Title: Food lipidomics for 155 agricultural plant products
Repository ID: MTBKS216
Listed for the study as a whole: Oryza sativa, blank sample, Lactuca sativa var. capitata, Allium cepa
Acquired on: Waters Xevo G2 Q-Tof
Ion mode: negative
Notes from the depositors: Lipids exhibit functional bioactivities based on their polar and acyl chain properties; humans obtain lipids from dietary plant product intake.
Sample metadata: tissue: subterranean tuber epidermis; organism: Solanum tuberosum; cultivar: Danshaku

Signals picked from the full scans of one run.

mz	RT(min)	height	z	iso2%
123.056	5.24	1.9e2	-	-
875.607	5.24	1.6e2	-	-
137.028	5.24	3.0e2	-	-
592.494	5.24	2.2e2	-	-
972.714	5.24	1.5e2	-	-
734.468	5.25	1.7e2	-	-
1259.722	5.25	1.3e2	-	-
697.478	5.25	4.1e2	-	-
191.018	5.25	2.5e2	-	-
318.721	5.25	1.8e2	-	-
854.586	5.25	1.7e2	-	-
843.677	5.26	4.1e2	-	-
798.584	5.26	3.2e2	-	-
699.495	5.26	3.8e2	-	-
798.598	5.27	3.5e2	-	-
101.935	5.27	3.1e2	-	-
694.450	5.27	3.5e2	-	-
759.617	5.27	2.4e2	-	-
791.555	5.27	2.0e2	-	-
942.639	5.27	1.5e2	-	-
107.022	5.28	3.8e2	-	-
698.494	5.28	1.8e2	-	-
967.564	5.28	1.2e2	-	-
137.013	5.28	3.0e2	-	-
697.637	5.28	1.5e2	-	-
599.478	5.29	4.0e2	-	-
927.688	5.29	2.8e2	-	-
144.886	5.29	2.3e2	-	-
106.041	5.30	4.8e2	-	-
496.443	5.30	1.6e2	-	-
932.680	5.31	1.4e2	-	-
132.056	5.31	1.2e2	-	-
696.623	5.31	2.3e2	-	-
160.842	5.31	1.6e2	-	-
148.051	5.32	2.6e2	-	-
734.468	5.32	3.4e2	-	-
496.458	5.32	2.5e2	-	-
197.805	5.33	4.3e2	-	-
199.801	5.33	3.0e2	-	-
123.055	5.33	2.4e2	-	-
853.624	5.33	1.9e2	-	-
195.815	5.33	1.8e2	-	-
195.810	5.33	2.2e2	-	-
1063.704	5.33	1.9e2	-	-
872.600	5.34	3.0e2	-	-
107.025	5.34	2.2e2	-	-
168.991	5.34	1.1e2	-	-
1035.679	5.34	2.9e2	-	-
843.546	5.34	1.8e2	-	-
802.545	5.34	1.4e2	-	-
320.715	5.35	2.4e2	-	-
322.722	5.35	2.2e2	-	-
119.024	5.35	1.6e2	-	-
299.200	5.35	4.2e2	-	-
142.882	5.35	3.5e2	-	-
717.596	5.35	1.8e2	-	-
672.472	5.36	5.6e2	-	-
828.591	5.36	1.1e2	-	-
884.647	5.36	3.1e2	-	-
697.462	5.37	4.1e2	-	-
144.882	5.37	3.8e2	-	-
111.009	5.37	2.6e2	-	-
993.657	5.37	1.5e2	-	-
299.205	5.38	5.2e2	-	-
322.714	5.38	3.5e2	-	-
134.036	5.38	2.8e2	-	-
673.470	5.38	2.4e2	-	-
873.662	5.38	1.7e2	-	-
699.496	5.39	3.1e2	1	-
324.718	5.39	1.5e2	-	-
814.564	5.39	2.0e2	-	-
793.432	5.39	1.6e2	-	-
700.621	5.39	1.6e2	-	-
690.578	5.40	3.3e2	-	-
649.550	5.40	2.3e2	-	-
796.576	5.40	3.7e2	-	-
162.898	5.40	1.5e2	-	-
756.459	5.40	1.4e2	-	-
718.603	5.41	2.6e2	-	-
694.543	5.41	1.5e2	-	-
123.059	5.41	2.0e2	-	-
144.888	5.41	2.0e2	-	-
853.625	5.41	1.9e2	-	-
318.724	5.41	1.8e2	-	-
857.610	5.42	3.1e2	-	-
842.599	5.42	4.3e2	-	-
685.521	5.42	3.4e2	-	-
922.634	5.42	2.2e2	-	-
293.176	5.42	1.2e2	-	-
824.672	5.43	5.1e2	-	-
320.719	5.43	2.5e2	-	-
221.840	5.43	1.6e2	-	-
134.895	5.43	1.8e2	-	-
711.528	5.43	1.7e2	-	-
693.532	5.43	3.0e2	-	-
867.639	5.43	1.3e2	-	-
826.583	5.44	4.4e2	-	-
868.610	5.44	3.9e2	-	-
197.810	5.44	3.5e2	-	-
199.806	5.44	2.2e2	-	-
159.973	5.44	1.5e2	-	-
829.611	5.44	5.3e2	-	-
975.720	5.44	4.5e2	-	-
669.444	5.44	3.4e2	-	-
828.578	5.44	1.9e2	-	-
136.893	5.44	1.3e2	-	-
119.026	5.44	1.1e2	-	-
667.600	5.45	2.3e2	-	-
123.056	5.45	2.9e2	-	-
684.508	5.45	2.6e2	-	-
219.847	5.45	1.8e2	-	-
683.619	5.45	1.8e2	-	-
758.465	5.45	1.6e2	-	-
890.677	5.45	1.2e2	-	-
672.476	5.46	4.7e2	-	-
730.612	5.46	3.9e2	-	-
984.649	5.46	3.2e2	-	-
634.531	5.46	2.7e2	-	-
827.585	5.46	2.3e2	-	-
859.628	5.46	2.0e2	-	-
884.639	5.46	5.2e2	-	-
857.626	5.46	4.7e2	-	-
703.594	5.46	4.0e2	-	-
608.507	5.46	3.5e2	-	-
101.932	5.46	2.3e2	-	-
699.581	5.46	1.6e2	-	-
712.611	5.46	5.5e2	-	-
670.455	5.46	4.1e2	-	-
636.515	5.46	1.4e2	-	-
886.645	5.46	1.3e2	-	-
685.486	5.47	3.7e2	-	-
299.196	5.47	3.7e2	-	-
756.444	5.47	1.3e2	-	-
1001.759	5.48	4.7e2	-	-
697.484	5.49	4.8e2	1	-
608.507	5.49	3.5e2	-	-
1078.738	5.49	1.8e2	-	-
633.527	5.51	5.5e2	-	-
646.541	5.52	1.1e2	-	-
899.535	5.53	4.2e2	-	-
195.813	5.53	3.3e2	-	-
896.615	5.54	4.5e2	-	-
869.612	5.54	4.5e2	-	-
903.706	5.54	4.9e2	1	-
607.501	5.54	3.0e2	-	-
866.599	5.54	2.8e2	-	-
734.468	5.54	2.7e2	-	-
600.538	5.54	2.0e2	-	-
894.658	5.55	3.1e2	-	-
885.647	5.55	2.2e2	-	-
862.601	5.55	1.7e2	-	-
123.054	5.55	4.2e2	-	-
920.698	5.55	3.8e2	-	-
197.808	5.55	3.2e2	-	-
1598.185	5.55	3.2e2	-	-
893.666	5.55	2.6e2	-	-
897.590	5.55	2.3e2	-	-
116.930	5.55	2.2e2	-	-
320.721	5.55	2.0e2	-	-
908.576	5.55	1.5e2	-	-
919.681	5.55	4.1e2	-	-
485.285	5.55	1.8e2	-	-
1059.714	5.56	5.4e2	1	-
694.458	5.56	3.6e2	-	-
162.891	5.56	1.2e2	-	-
142.884	5.57	3.3e2	-	-
1077.710	5.57	2.9e2	-	-
883.585	5.57	2.6e2	-	-
257.821	5.57	1.8e2	-	-
697.489	5.57	3.8e2	-	-
896.579	5.57	2.2e2	-	-
669.449	5.58	4.8e2	1	-
322.717	5.58	4.8e2	-	-
803.564	5.58	3.5e2	-	-
867.620	5.58	2.2e2	-	-
830.623	5.58	1.7e2	-	-
810.597	5.58	4.6e2	-	-
800.603	5.58	4.2e2	-	-
894.658	5.58	3.9e2	-	-
802.561	5.58	2.2e2	-	-
134.037	5.58	1.3e2	-	-
910.660	5.59	2.8e2	-	-
873.641	5.59	5.5e2	-	-
898.537	5.59	1.4e2	-	-
1059.732	5.60	2.7e2	-	-
199.809	5.60	2.0e2	-	-
191.017	5.60	3.0e2	-	-
107.025	5.60	2.0e2	-	-
1006.747	5.60	1.8e2	-	-
101.936	5.61	1.3e2	-	-
195.810	5.61	4.1e2	-	-
829.615	5.61	3.3e2	1	-
694.444	5.61	3.1e2	-	-
691.448	5.61	2.4e2	-	-
123.054	5.61	1.4e2	-	-
654.562	5.62	1.7e2	-	-
137.009	5.62	3.3e2	-	-
615.462	5.62	1.2e2	-	-
900.658	5.63	4.9e2	-	-
893.650	5.63	4.9e2	-	-
